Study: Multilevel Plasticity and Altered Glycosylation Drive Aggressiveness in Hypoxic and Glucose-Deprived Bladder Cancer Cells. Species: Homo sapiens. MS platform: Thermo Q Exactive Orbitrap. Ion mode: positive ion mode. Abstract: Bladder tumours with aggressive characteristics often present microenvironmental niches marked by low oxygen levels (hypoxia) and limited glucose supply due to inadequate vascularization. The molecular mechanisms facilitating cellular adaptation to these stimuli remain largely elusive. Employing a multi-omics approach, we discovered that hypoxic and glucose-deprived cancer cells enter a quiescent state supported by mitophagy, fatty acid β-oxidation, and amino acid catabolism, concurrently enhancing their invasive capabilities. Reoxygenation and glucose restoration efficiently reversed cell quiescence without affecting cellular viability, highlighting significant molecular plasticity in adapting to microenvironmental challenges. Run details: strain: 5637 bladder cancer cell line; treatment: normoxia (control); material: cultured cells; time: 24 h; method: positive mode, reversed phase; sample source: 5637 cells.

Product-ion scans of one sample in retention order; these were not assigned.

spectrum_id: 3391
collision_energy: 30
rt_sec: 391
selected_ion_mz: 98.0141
|MZ|int|
|:---|:---|
|87.0047|100|
|56.9657|49|
|72.9379|22|
|77.9996|20|
|74.9984|18|
|71.9409|9|
|86.0071|5|
|56.9431|4|
|96.0099|3|
|81.0707|3|
|65.9932|2|
|90.9485|2|
|55.9353|1|
|84.0032|1|
|71.9301|1|

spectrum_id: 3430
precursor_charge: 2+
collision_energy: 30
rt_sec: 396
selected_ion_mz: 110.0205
|MZ|int|
|:---|:---|
|87.0047|100|
|113.9641|78|
|77.9995|22|
|131.9746|17|
|86.5063|16|
|112.9672|14|
|72.9379|6|
|87.5063|5|
|74.9984|5|
|77.5012|4|
|96.0100|4|
|71.9411|3|
|98.5129|3|
|114.9650|2|
|65.9931|1|

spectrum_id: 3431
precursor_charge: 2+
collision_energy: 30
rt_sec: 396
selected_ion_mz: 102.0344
|MZ|int|
|:---|:---|
|56.9657|100|
|79.0187|44|
|74.0972|28|
|70.0134|20|
|58.5055|12|
|67.5107|12|
|58.0661|10|
|88.0240|9|
|74.0609|5|
|61.0082|4|
|72.0816|4|
|165.0674|2|
|76.5161|2|
|60.0453|1|
|90.5268|1|
|59.0499|1|
|92.6189|1|

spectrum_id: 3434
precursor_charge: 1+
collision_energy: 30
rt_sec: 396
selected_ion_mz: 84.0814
|MZ|int|
|:---|:---|
|71.9528|100|
|84.0818|73|
|76.1475|55|
|75.8420|52|
|81.5474|47|

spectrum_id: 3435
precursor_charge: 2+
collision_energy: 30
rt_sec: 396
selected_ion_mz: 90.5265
|MZ|int|
|:---|:---|
|56.9657|100|
|67.5108|17|
|73.0485|15|
|72.0817|13|
|79.0187|9|
|76.5161|5|
|70.0136|4|
|58.5055|4|
|65.0394|3|
|165.0678|2|
|174.3255|2|
|73.6670|2|
|74.2935|2|
|135.7694|2|
|121.6049|2|
|57.5254|2|
|83.0632|2|
|86.7491|2|

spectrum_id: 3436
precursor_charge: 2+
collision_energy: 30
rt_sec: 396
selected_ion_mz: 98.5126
|MZ|int|
|:---|:---|
|113.9642|100|
|87.0047|87|
|81.0707|44|
|56.9657|42|
|86.5063|23|
|131.9745|23|
|112.9672|20|
|72.9379|19|
|77.9994|15|
|79.0550|12|
|74.9984|12|
|71.9411|4|
|108.9584|4|
|55.0551|4|
|87.5063|4|
|165.0618|3|
|77.5010|3|
|90.9482|3|

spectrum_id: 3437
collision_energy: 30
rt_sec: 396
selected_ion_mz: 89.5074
|MZ|int|
|:---|:---|
|72.0452|100|
|73.0485|4|
|72.0816|4|
|56.9656|2|

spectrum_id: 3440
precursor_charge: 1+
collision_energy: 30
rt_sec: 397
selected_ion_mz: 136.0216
|MZ|int|
|:---|:---|
|136.0217|100|
|109.0110|2|

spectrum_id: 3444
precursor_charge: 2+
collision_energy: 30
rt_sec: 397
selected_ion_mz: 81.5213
|MZ|int|
|:---|:---|
|65.9944|100|
|56.9656|58|
|79.0548|42|
|63.0073|34|
|67.5109|6|
|53.0395|6|
|64.0152|5|
|100.0403|5|
|108.1721|5|
|62.4614|4|
|54.4967|4|
|62.5801|4|
|57.8989|4|
|53.7919|4|
|53.1108|4|

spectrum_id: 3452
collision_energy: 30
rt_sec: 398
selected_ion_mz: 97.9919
|MZ|int|
|:---|:---|
|87.0048|100|
|56.9657|72|
|77.9995|27|
|72.9379|23|
|74.9983|17|
|71.9410|9|
|96.0098|4|
|65.9932|3|
|84.0035|3|
|86.0068|2|
|56.9431|2|
|70.0721|2|

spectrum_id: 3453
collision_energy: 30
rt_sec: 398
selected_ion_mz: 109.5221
|MZ|int|
|:---|:---|
|87.0047|100|
|77.9995|26|
|72.9379|5|
|86.0072|5|
|96.0099|4|
|74.9984|4|
|71.9411|4|
|65.9932|2|

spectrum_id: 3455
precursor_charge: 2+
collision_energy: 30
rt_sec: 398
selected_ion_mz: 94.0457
|MZ|int|
|:---|:---|
|71.0299|100|
|71.5304|15|
|62.0246|12|
|80.0351|10|
|59.5220|10|
|72.0286|7|
|100.0249|5|
|82.0145|5|
|82.5378|4|
|68.5272|3|
|58.9987|2|
|62.5251|2|
|50.5167|2|
|80.5358|2|
|60.0224|1|
|53.0394|1|

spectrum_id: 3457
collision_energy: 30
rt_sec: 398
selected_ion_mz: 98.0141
|MZ|int|
|:---|:---|
|87.0047|100|
|56.9657|61|
|72.9380|22|
|74.9984|19|
|77.9995|18|
|71.9409|11|
|86.0072|5|
|81.0707|3|
|56.9432|3|
|96.0100|2|
|84.0036|2|
|65.9932|2|
|90.9487|2|
|57.0456|1|
|55.0553|1|

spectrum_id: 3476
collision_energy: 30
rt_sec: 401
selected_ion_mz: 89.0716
|MZ|int|
|:---|:---|
|72.0452|100|
|89.0716|7|

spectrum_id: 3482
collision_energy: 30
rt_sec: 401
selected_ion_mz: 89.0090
|MZ|int|
|:---|:---|
|72.0452|100|

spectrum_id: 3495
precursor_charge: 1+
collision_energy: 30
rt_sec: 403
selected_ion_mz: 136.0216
|MZ|int|
|:---|:---|
|136.0217|100|
|109.0110|2|

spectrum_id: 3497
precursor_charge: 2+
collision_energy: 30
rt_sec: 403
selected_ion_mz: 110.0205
|MZ|int|
|:---|:---|
|87.0047|100|
|113.9641|74|
|77.9995|21|
|86.5063|17|
|112.9672|17|
|131.9744|15|
|72.9379|6|
|87.5061|5|
|77.5010|5|
|74.9983|4|
|96.0099|3|
|98.5126|3|
|71.9411|2|
|114.9654|2|
|65.9931|2|
|87.0263|1|
|130.9776|1|

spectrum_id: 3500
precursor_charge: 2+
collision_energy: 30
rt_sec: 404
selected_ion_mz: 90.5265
|MZ|int|
|:---|:---|
|56.9657|100|
|73.0485|28|
|72.0817|17|
|67.5108|14|
|79.0187|11|
|58.5055|9|
|72.0452|4|
|70.0134|3|
|88.0239|3|
|74.0495|3|
|165.0491|2|
|65.0394|2|
|165.0824|2|
|76.5160|2|
|156.6458|2|
|71.2957|2|
|150.4709|2|
|165.0069|2|

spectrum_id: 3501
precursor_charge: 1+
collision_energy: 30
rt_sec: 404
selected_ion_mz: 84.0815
|MZ|int|
|:---|:---|
|55.0551|100|
|53.0031|97|
|71.9524|97|

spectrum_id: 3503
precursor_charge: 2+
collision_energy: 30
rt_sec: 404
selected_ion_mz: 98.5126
|MZ|int|
|:---|:---|
|113.9641|100|
|87.0047|70|
|56.9657|50|
|81.0706|35|
|72.9379|20|
|131.9741|19|
|77.9994|17|
|112.9673|14|
|86.5063|14|
|79.0550|11|
|71.9411|9|
|74.9984|8|
|71.0500|3|
|165.0544|3|
|108.9587|3|
|57.0457|2|
|56.9431|2|
|120.9787|2|

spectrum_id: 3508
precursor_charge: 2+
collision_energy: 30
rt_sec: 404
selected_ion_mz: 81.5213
|MZ|int|
|:---|:---|
|65.9943|100|
|79.0549|57|
|56.9657|49|
|63.0073|35|
|53.0393|8|
|111.3315|7|
|71.0298|7|
|107.1240|6|
|111.9017|6|
|117.0472|6|
|105.6502|6|
|55.4888|5|
|136.4965|5|
|58.2833|5|
|67.3922|5|
|62.2804|5|
|51.7792|4|

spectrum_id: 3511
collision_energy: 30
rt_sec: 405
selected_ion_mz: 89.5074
|MZ|int|
|:---|:---|
|72.0452|100|
|73.0485|4|
|72.0815|3|
|56.9656|2|

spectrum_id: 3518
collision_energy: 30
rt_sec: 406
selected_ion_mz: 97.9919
|MZ|int|
|:---|:---|
|87.0048|100|
|56.9657|76|
|77.9994|27|
|72.9380|23|
|74.9984|16|
|71.9411|13|
|65.9931|4|
|90.9485|3|
|56.9431|2|
|79.8766|2|
|79.0552|2|

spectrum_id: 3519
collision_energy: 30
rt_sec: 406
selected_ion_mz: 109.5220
|MZ|int|
|:---|:---|
|87.0047|100|
|77.9995|29|
|74.9983|6|
|72.9379|5|
|86.0072|5|
|96.0101|3|
|71.9411|3|
|65.9931|1|
|68.9943|1|

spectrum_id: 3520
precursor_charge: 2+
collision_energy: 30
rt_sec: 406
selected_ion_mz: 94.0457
|MZ|int|
|:---|:---|
|71.0299|100|
|71.5304|17|
|62.0247|13|
|80.0351|10|
|59.5220|9|
|82.0145|6|
|82.5379|5|
|100.0250|4|
|72.0286|4|
|50.5167|3|
|58.9989|2|
|62.5251|2|
|60.0225|1|
|68.5272|1|

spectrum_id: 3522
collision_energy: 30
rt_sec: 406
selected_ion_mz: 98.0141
|MZ|int|
|:---|:---|
|87.0047|100|
|56.9657|73|
|72.9379|25|
|74.9984|19|
|77.9994|19|
|71.9410|10|
|86.0070|6|
|84.0037|3|
|96.0098|3|
|81.0706|3|
|56.9432|3|
|90.9483|3|
|79.0552|2|
|65.9933|2|
|55.0551|2|
|84.0987|2|

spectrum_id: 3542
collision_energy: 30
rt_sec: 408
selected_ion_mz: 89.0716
|MZ|int|
|:---|:---|
|72.0452|100|
|89.0716|7|

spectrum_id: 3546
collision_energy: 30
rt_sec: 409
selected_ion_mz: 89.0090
|MZ|int|
|:---|:---|
|72.0452|100|

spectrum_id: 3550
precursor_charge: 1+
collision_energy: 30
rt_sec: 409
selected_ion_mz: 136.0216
|MZ|int|
|:---|:---|
|136.0217|100|
|109.0109|3|

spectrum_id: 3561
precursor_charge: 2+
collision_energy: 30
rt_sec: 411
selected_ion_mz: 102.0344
|MZ|int|
|:---|:---|
|56.9657|100|
|79.0186|45|
|74.0972|25|
|70.0134|21|
|58.5055|13|
|67.5107|13|
|88.0238|8|
|58.0660|8|
|74.0608|6|
|61.0081|4|
|72.0815|4|
|79.5206|4|
|59.0499|2|
|165.0695|1|
|60.0450|1|
